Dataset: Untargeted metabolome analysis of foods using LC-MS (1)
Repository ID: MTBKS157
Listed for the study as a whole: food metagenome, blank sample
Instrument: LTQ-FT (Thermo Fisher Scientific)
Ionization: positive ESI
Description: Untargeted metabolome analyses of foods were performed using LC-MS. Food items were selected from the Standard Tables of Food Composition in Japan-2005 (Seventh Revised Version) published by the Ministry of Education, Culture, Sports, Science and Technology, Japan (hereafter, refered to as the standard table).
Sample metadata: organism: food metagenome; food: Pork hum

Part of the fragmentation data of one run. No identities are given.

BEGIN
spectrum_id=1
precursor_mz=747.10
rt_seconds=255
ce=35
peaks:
647.55 999
END

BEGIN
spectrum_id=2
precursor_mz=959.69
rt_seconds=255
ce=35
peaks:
319.64 999
END

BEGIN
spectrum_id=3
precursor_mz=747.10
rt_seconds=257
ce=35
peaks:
299.30 999
493.46 606
END

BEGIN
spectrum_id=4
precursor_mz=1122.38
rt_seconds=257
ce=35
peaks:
300.05 136
459.89 999
1100.46 319
END

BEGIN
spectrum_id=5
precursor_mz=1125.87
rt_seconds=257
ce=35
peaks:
665.44 999
875.15 615
END

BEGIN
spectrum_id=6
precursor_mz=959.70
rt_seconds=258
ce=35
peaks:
331.93 97
375.21 999
740.44 659
END

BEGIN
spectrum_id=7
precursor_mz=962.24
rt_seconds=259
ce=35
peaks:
454.09 504
656.66 999
END

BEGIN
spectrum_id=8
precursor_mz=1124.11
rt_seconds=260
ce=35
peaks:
807.59 999
842.28 277
END

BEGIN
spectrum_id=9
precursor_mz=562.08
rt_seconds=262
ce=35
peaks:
424.80 999
END

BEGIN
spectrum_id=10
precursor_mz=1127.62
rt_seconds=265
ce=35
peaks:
699.15 999
END

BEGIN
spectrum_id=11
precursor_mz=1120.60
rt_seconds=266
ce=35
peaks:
296.87 482
555.45 764
687.04 999
END

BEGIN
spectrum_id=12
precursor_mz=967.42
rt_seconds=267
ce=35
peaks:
263.74 996
713.25 764
876.35 999
END

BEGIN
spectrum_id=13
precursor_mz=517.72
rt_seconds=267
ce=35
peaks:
390.58 999
END

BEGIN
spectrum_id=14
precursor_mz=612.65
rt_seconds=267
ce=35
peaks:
285.48 999
END

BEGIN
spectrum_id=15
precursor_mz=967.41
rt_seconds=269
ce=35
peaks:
657.68 999
END

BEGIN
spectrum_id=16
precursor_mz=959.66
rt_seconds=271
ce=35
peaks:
491.54 999
END

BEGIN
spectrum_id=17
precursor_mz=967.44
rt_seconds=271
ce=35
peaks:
729.80 999
END

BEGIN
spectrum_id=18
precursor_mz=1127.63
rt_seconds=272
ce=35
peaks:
744.17 149
879.27 999
END

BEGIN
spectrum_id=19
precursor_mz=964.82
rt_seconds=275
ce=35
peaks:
415.02 999
END

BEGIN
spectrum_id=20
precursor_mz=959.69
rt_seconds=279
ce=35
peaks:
483.28 999
953.18 657
END

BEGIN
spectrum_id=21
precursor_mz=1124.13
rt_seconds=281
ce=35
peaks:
612.90 330
783.41 999
END

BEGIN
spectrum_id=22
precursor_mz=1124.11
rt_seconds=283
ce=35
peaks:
406.55 999
END

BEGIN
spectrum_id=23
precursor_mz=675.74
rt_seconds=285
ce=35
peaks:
291.32 999
END

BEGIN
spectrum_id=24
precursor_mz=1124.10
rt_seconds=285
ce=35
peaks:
758.40 999
END

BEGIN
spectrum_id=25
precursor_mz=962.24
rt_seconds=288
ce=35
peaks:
887.01 999
END

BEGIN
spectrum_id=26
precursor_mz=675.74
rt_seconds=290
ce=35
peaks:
536.31 999
END

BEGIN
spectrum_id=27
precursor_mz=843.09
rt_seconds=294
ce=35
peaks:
320.90 237
673.28 999
688.90 351
END

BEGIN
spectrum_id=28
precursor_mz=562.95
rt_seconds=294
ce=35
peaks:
195.84 999
END

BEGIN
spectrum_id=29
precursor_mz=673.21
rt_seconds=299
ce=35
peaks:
211.48 999
END

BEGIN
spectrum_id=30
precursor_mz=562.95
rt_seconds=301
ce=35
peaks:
258.37 350
443.56 331
463.83 999
560.50 460
END
